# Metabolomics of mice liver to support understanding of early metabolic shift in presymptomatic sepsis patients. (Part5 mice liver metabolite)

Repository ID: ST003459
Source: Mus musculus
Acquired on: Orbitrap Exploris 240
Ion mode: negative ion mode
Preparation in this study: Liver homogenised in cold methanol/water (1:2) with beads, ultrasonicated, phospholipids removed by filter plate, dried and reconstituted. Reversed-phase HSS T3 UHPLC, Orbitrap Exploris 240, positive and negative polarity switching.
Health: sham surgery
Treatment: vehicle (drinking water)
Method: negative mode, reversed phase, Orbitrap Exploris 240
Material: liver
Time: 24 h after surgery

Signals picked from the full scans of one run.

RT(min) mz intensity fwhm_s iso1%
11.99 102.934 8.1e4 5 -
12.00 266.896 3.5e4 31 -
12.02 324.908 3.3e4 19 -
12.04 672.779 4.6e4 48 -
12.04 156.895 3.8e4 53 -
12.04 157.863 3.6e4 5 -
12.04 690.747 3.4e4 4 -
12.04 557.813 3.3e4 7 -
12.06 437.813 3.9e4 16 -
12.06 187.098 3.2e4 19 -
12.07 102.934 7.8e4 5 -
12.07 238.858 4.0e4 22 -
12.08 426.828 5.0e4 32 -
12.08 216.870 3.9e4 59 -
12.08 308.863 3.6e4 18 -
12.08 141.936 3.3e4 22 -
12.10 174.926 4.3e4 23 -
12.10 124.891 3.9e4 82 -
12.10 171.947 3.5e4 15 -
12.10 86.947 3.3e4 6 -
12.11 127.942 5.0e4 13 -
12.11 83.931 4.5e4 15 -
12.11 455.786 3.5e4 26 -
12.11 669.748 3.4e4 9 -
12.11 327.906 3.3e4 4 -
12.12 102.933 8.1e4 5 -
12.12 541.823 3.5e4 11 -
12.13 257.919 3.9e4 27 -
12.13 525.770 3.5e4 8 -
12.16 527.807 1.6e5 3 -
12.16 338.874 1.5e5 3 -
12.16 98.939 1.2e5 9 -
12.16 500.784 1.1e5 5 -
12.16 183.856 9.7e4 3 -
12.16 132.923 7.5e4 4 -
12.16 262.858 5.0e4 19 -
12.16 561.865 4.8e4 18 -
12.16 350.858 4.4e4 18 -
12.16 343.893 3.5e4 33 -
12.16 778.709 3.4e4 35 -
12.18 324.908 4.4e4 6 -
12.18 162.934 4.1e4 32 -
12.18 579.813 4.0e4 13 -
12.18 251.914 3.9e4 40 -
12.18 611.716 3.6e4 22 -
12.19 223.901 1.2e5 20 -
12.19 333.864 3.7e4 24 -
12.19 344.864 3.5e4 9 -
12.19 84.991 3.3e4 3 -
12.20 464.802 4.1e4 19 -
12.20 367.877 3.6e4 5 -
12.20 372.900 3.5e4 38 -
12.20 147.939 3.4e4 47 -
12.20 398.886 3.3e4 13 -
12.21 172.894 4.0e4 34 -
12.21 793.689 3.8e4 43 -
12.21 166.994 3.8e4 42 -
12.22 624.706 4.3e4 49 -
12.22 468.816 3.6e4 6 -
12.22 209.919 3.4e4 12 -
12.22 256.867 3.4e4 21 -
12.23 102.934 8.7e4 7 -
12.23 517.778 4.3e4 26 -
12.23 246.908 3.8e4 15 -
12.23 463.890 3.6e4 5 -
12.24 89.941 4.2e4 53 -
12.24 365.884 4.0e4 9 -
12.24 100.954 3.6e4 5 -
12.24 314.848 3.5e4 5 -
12.24 306.908 3.5e4 28 -
12.27 358.841 4.3e4 76 -
12.27 330.899 3.4e4 26 -
12.27 624.754 3.4e4 9 -
12.27 158.939 3.3e4 5 -
12.28 147.947 4.4e4 5 -
12.29 219.951 1.2e5 21 -
12.29 561.864 4.3e4 19 -
12.29 678.795 3.3e4 6 -
12.31 175.961 6.7e4 6 -
12.31 518.831 4.4e4 101 -
12.32 304.915 5.2e4 12 -
12.32 154.974 3.7e4 86 -
12.33 690.749 3.8e4 8 -
12.34 308.864 3.8e4 12 -
12.34 450.841 3.3e4 5 -
12.35 102.934 8.0e4 11 -
12.35 250.884 4.7e4 55 -
12.35 417.848 4.0e4 28 -
12.37 124.891 4.2e4 98 -
12.37 320.833 4.1e4 55 -
12.37 357.922 3.4e4 21 -
12.39 672.779 4.4e4 31 -
12.39 594.837 4.1e4 12 -
12.39 325.906 3.6e4 45 -
12.40 191.932 5.3e4 34 -
12.40 178.904 3.7e4 50 -
12.41 464.163 1.2e5 5 -
12.41 474.192 7.9e4 8 -
12.41 454.134 4.9e4 6 -
12.41 619.766 4.6e4 69 -
12.41 193.839 4.0e4 29 -
12.41 437.813 3.6e4 5 -
12.41 214.926 3.5e4 11 -
12.41 456.132 3.4e4 3 -
12.42 100.954 3.7e4 4 -
12.42 157.863 3.3e4 5 -
12.44 219.951 1.1e5 8 -
12.44 174.951 4.0e4 7 -
12.44 235.827 3.4e4 7 -
12.45 175.962 5.6e4 38 -
12.45 224.909 5.0e4 187 -
12.45 147.947 4.3e4 16 -
12.45 365.884 4.0e4 7 -
12.45 407.878 3.5e4 69 -
12.45 176.949 3.5e4 31 -
12.46 358.841 4.6e4 25 -
12.46 468.815 3.5e4 7 -
12.48 308.863 4.7e4 7 -
12.48 748.723 3.6e4 5 -
12.48 171.947 3.3e4 5 -
12.49 256.868 3.7e4 91 -
12.49 450.841 3.3e4 5 -
12.50 104.929 4.4e4 24 -
12.50 309.857 3.9e4 36 -
12.51 102.934 7.7e4 5 -
12.51 218.952 4.6e4 20 -
12.51 182.902 4.5e4 43 -
12.51 292.883 3.5e4 9 -
12.51 517.779 3.5e4 8 -
12.52 126.874 4.3e4 42 -
12.52 174.926 4.2e4 14 -
12.53 624.754 4.1e4 14 -
12.53 394.817 3.8e4 13 -
12.53 305.870 3.8e4 34 -
12.54 641.776 3.5e4 9 -
12.55 294.880 4.2e4 112 -
12.55 330.827 3.3e4 8 -
12.56 102.933 7.0e4 5 -
12.56 669.749 3.6e4 26 -
12.56 204.974 3.4e4 26 -
12.57 550.799 4.5e4 43 -
12.57 297.925 3.9e4 24 -
12.57 173.876 3.7e4 6 -
12.57 157.863 3.5e4 14 -
12.57 324.908 3.4e4 17 -
12.57 414.851 3.3e4 13 -
12.57 337.876 3.2e4 10 -
12.58 223.901 1.2e5 15 -
12.58 318.798 4.8e4 76 -
12.58 147.942 3.4e4 13 -
12.58 579.813 3.3e4 9 -
12.60 83.931 4.6e4 13 -
12.62 188.888 4.7e4 142 -
12.62 426.829 3.4e4 5 -
12.63 147.935 3.9e4 15 -
12.63 517.779 3.6e4 5 -
12.63 365.884 3.5e4 22 -
12.64 778.710 4.4e4 7 -
12.64 522.777 3.3e4 5 -
12.64 123.911 3.3e4 13 -
12.65 541.824 4.0e4 9 -
12.65 474.781 3.8e4 33 -
12.66 257.919 4.5e4 36 -
12.66 164.895 3.8e4 16 -
12.66 302.874 3.5e4 15 -
12.66 450.842 3.5e4 9 -
12.67 102.934 6.8e4 6 -
12.67 611.717 3.9e4 11 -
12.67 308.864 3.2e4 14 -
12.68 355.850 3.8e4 13 -
12.70 237.959 4.2e4 9 -
12.70 463.890 4.0e4 27 -
12.70 297.925 3.4e4 29 -
12.71 747.691 6.0e4 115 -
12.71 556.764 5.2e4 269 -
12.72 624.707 4.3e4 31 -
12.72 398.886 3.7e4 4 -
12.72 100.905 3.6e4 5 -
12.72 535.807 3.5e4 9 -
12.73 200.859 1.3e5 3 -
12.73 132.923 3.9e4 42 -
12.74 597.789 3.3e4 7 -
12.74 119.033 3.2e4 10 -
12.75 158.939 3.9e4 46 -
12.75 579.813 3.6e4 13 -
12.75 117.000 3.5e4 9 -
12.76 241.914 4.4e4 17 -
12.76 127.942 4.0e4 30 -
12.76 101.981 3.6e4 24 -
12.76 89.941 3.3e4 41 -
12.76 417.849 3.2e4 12 -
12.77 452.923 4.2e4 49 -
12.77 181.977 3.4e4 5 -
12.78 102.934 7.5e4 3 -
12.78 522.776 3.7e4 14 -
12.78 191.946 3.4e4 30 -
12.78 290.890 3.2e4 7 -
12.79 223.901 1.2e5 14 -
12.81 294.880 3.6e4 29 -
12.81 426.829 3.3e4 18 -
